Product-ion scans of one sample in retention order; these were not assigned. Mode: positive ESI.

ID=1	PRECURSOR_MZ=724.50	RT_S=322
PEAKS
175.0887	18
239.0846	21
307.0405	50
700.6564	21
706.1631	31
710.0162	42
712.3088	34
713.0789	21
716.1207	18
716.3405	100
716.5952	47
717.6720	26
721.8093	21
722.5986	21
$$$$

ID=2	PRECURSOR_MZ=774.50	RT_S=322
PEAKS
751.7225	33
752.3345	22
754.3578	37
758.2276	100
758.8444	22
759.2150	78
760.2203	82
761.2442	24
762.3419	30
763.2151	22
765.3328	28
765.6773	32
771.3381	33
772.3134	37
$$$$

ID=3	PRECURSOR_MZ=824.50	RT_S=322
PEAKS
802.3327	25
803.8815	47
805.3918	43
809.9592	25
810.8843	36
810.9179	40
811.1416	34
811.4010	38
811.6843	29
816.6519	31
820.3748	47
820.8814	29
821.8953	100
822.0858	25
$$$$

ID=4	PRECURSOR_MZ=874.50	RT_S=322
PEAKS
255.1042	38
307.0568	100
851.2527	64
853.1720	46
854.0948	56
854.2833	42
854.7237	83
855.3497	42
859.8553	65
860.3480	65
865.9492	37
869.3811	74
870.1016	37
872.8326	52
$$$$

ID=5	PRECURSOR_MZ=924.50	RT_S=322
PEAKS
307.0445	100
900.7676	88
901.0997	98
901.4348	91
901.8011	51
902.4403	58
907.2555	69
908.2582	73
912.3682	66
916.3823	36
921.4279	48
921.7651	41
921.9883	81
922.4201	37
$$$$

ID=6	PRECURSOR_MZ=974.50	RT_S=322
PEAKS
307.0344	51
954.4579	91
954.7910	61
955.1209	65
955.4465	100
955.8138	21
962.1059	33
962.4276	46
963.1060	34
967.1050	23
968.1152	25
968.4637	46
968.7841	54
969.1320	37
$$$$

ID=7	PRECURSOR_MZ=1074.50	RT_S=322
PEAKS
1023.9153	43
1025.5248	43
1032.0625	49
1042.5880	44
1051.2202	44
1053.0225	44
1056.3522	55
1058.7954	44
1058.9149	44
1059.9510	44
1060.4871	44
1063.6121	88
1066.7311	100
1071.0448	77
$$$$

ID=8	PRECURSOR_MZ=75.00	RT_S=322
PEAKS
53.0021	15
53.0390	7
55.0550	4
59.0499	100
60.0450	12
60.0800	6
61.0314	17
65.0401	7
69.0459	23
72.0444	13
72.0788	6
$$$$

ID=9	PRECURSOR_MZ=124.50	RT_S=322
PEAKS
55.0555	26
58.0662	49
59.0498	64
65.0395	36
73.0666	26
79.0538	24
86.0608	26
86.0966	100
87.0430	27
91.0548	24
115.0411	44
118.0871	91
119.0345	27
121.0291	29
$$$$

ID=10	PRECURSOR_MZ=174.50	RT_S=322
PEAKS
55.0554	23
72.0817	51
80.0504	100
98.0611	39
107.0508	20
108.0471	17
113.1086	17
118.0648	18
135.0449	54
136.0405	28
146.0610	18
153.0668	74
159.1144	70
171.1136	17
$$$$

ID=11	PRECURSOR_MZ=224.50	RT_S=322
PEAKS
85.0271	81
91.0536	27
119.0481	33
123.0440	38
136.0760	67
142.0851	35
149.0240	51
159.0650	45
163.0386	21
165.0543	56
177.1024	39
205.1595	100
218.1406	95
222.1132	20
$$$$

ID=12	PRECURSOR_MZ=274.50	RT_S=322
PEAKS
85.0274	7
120.0808	9
121.0277	4
127.0465	4
136.0650	7
137.0466	52
149.0235	100
150.0273	12
151.0609	7
152.0564	11
159.0289	5
166.0721	5
205.0877	5
258.1316	5
$$$$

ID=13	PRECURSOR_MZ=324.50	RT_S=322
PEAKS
159.1181	19
177.1028	41
191.0820	13
193.0928	13
301.1485	19
305.1224	16
307.0460	100
308.0441	16
309.0466	15
317.1172	19
319.1368	21
320.1667	20
321.0562	13
321.1016	15
$$$$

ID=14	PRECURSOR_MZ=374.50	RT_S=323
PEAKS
73.0452	15
149.0214	45
177.0998	20
266.9984	59
267.9995	20
281.0485	14
352.1835	17
353.2726	13
355.0697	100
356.0692	45
357.0645	38
371.0989	63
371.2298	18
372.1058	27
$$$$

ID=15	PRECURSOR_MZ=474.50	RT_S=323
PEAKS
147.0649	28
207.0329	31
221.0827	41
341.0208	88
342.0161	44
343.0143	34
369.1235	30
429.0900	69
445.1197	100
446.1172	34
447.1146	25
458.2727	53
462.1564	28
463.1539	34
$$$$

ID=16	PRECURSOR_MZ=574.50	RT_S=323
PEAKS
112.8955	25
127.0836	23
175.1192	25
221.0813	35
281.0535	25
291.0698	50
301.1125	32
307.0459	100
320.1054	29
371.2242	22
445.2503	24
500.1192	26
556.2850	38
557.2776	44
$$$$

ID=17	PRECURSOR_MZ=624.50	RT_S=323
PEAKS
221.0833	10
267.0031	7
281.0526	7
355.0696	41
356.0734	21
357.0733	8
415.0429	7
610.1840	100
611.1814	49
612.1868	44
612.2432	6
613.1870	12
614.1962	7
618.2540	7
$$$$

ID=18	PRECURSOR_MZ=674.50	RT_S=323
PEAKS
341.0169	37
355.0702	54
356.0608	21
429.0930	100
430.0916	35
431.0898	31
640.2636	43
651.2336	30
656.2137	32
657.3925	25
664.2778	38
665.2536	19
667.3716	23
672.1759	19
$$$$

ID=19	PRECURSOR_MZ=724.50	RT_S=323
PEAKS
701.3503	66
703.3751	58
704.2705	66
706.1268	41
708.0094	100
712.3625	58
714.2107	58
714.3051	50
716.0929	88
716.3478	76
716.8307	67
717.9537	42
717.9898	42
722.0948	46
$$$$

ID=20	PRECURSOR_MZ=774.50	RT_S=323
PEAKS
751.0317	58
758.2115	100
758.8770	44
759.2249	97
760.2203	73
762.2197	39
764.8629	39
765.0064	39
765.3169	68
765.6729	54
766.6824	44
767.3293	49
772.3134	59
772.7867	44
$$$$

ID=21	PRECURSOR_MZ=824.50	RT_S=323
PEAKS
355.0703	42
803.8953	52
804.8788	30
810.6478	72
810.8952	100
811.1518	78
811.3928	56
811.6418	64
815.3627	28
816.6433	48
816.9434	32
820.3823	28
821.8909	83
822.3531	28
$$$$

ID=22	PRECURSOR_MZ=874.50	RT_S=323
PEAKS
307.0460	93
808.3724	64
845.1308	55
845.8782	99
851.4363	66
854.6301	50
854.7319	55
859.8427	66
860.3149	44
866.4479	44
868.4694	44
869.3686	44
870.5932	100
872.8448	84
$$$$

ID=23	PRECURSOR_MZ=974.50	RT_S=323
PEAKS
859.8276	22
954.4465	77
954.7829	100
955.1116	56
955.4473	28
961.7852	29
962.1188	33
962.4523	41
962.7784	32
963.1061	20
968.1238	35
968.4547	70
968.7912	42
969.1211	32
$$$$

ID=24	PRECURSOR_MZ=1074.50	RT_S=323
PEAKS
307.0420	38
943.9470	60
1007.4160	28
1036.0165	28
1049.9955	21
1051.8816	21
1052.4817	35
1056.3384	21
1057.3760	21
1059.4113	50
1062.4058	21
1065.4939	100
1067.4014	57
1069.5159	22
$$$$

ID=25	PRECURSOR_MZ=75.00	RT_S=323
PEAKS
53.0032	23
53.0408	6
56.0499	7
58.0270	5
58.0649	6
59.0499	100
60.0461	12
60.0816	6
61.0396	18
67.0553	6
69.0440	20
70.0665	7
72.0457	7
73.0665	6
$$$$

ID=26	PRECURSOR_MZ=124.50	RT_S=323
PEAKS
55.0166	42
58.0642	52
59.0492	84
65.0381	50
73.0644	47
77.0385	31
86.0597	32
86.0954	100
91.0526	48
107.0783	29
115.0380	74
118.0841	96
119.0352	42
121.0289	28
$$$$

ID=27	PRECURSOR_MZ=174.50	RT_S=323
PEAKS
55.0550	22
70.0652	13
72.0819	39
80.0499	100
91.0550	16
98.0608	41
107.0493	18
108.0453	13
113.1072	17
135.0445	45
136.0411	23
146.0597	16
153.0661	55
159.1134	51
$$$$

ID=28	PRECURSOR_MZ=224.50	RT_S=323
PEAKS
70.0661	23
85.0285	100
91.0560	32
119.0506	47
123.0453	39
136.0768	49
142.0863	29
149.0255	49
159.0671	35
163.0417	20
165.0546	50
177.1026	41
205.1587	54
218.1400	88
$$$$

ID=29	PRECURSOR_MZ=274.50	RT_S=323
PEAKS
85.0279	6
120.0812	16
121.0278	6
136.0622	6
137.0466	43
149.0235	100
150.0262	12
151.0616	11
152.0566	10
159.0284	5
175.1185	6
205.0855	8
253.1200	6
258.1305	5
$$$$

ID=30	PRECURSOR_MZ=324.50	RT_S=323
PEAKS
175.0002	13
177.1026	21
197.9266	14
199.1682	14
301.1396	14
305.1342	17
307.0446	100
308.0523	13
316.1378	15
318.1521	14
319.1352	33
321.0565	19
321.1281	13
322.0519	21
$$$$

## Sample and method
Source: Homo sapiens
Acquired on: TripleTOF 5600+
Sample: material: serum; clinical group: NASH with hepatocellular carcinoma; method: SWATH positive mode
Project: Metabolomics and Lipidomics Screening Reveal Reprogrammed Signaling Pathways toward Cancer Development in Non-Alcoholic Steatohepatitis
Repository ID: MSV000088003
